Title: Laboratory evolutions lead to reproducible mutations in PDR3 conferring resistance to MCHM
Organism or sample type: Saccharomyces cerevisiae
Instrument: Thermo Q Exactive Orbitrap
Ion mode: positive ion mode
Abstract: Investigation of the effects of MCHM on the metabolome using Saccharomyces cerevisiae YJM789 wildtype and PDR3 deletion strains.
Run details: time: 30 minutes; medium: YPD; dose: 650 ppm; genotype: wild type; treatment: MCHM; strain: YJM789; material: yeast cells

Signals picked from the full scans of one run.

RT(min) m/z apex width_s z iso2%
4.40 118.087 4.5e6 21 - -
4.40 102.128 4.0e6 14 - -
4.42 61.041 3.3e7 8 - -
4.50 102.128 6.6e6 6 - -
4.53 61.041 2.7e7 3 - -
4.56 102.128 8.4e6 3 - -
4.56 101.072 5.7e6 12 - -
4.62 83.061 3.5e7 6 - -
4.62 60.045 5.7e6 3 1 -
4.64 64.017 7.8e6 20 - -
4.65 144.982 6.7e6 21 - -
4.77 102.128 1.7e7 14 - -
4.78 83.061 3.1e7 4 - -
4.78 64.017 7.2e6 5 - -
4.80 74.097 6.5e6 21 - -
4.81 83.061 2.9e7 5 - -
4.82 144.982 6.3e6 8 - -
4.85 61.040 2.5e7 10 - -
4.88 61.040 2.2e7 4 - -
4.88 101.072 6.9e6 9 - -
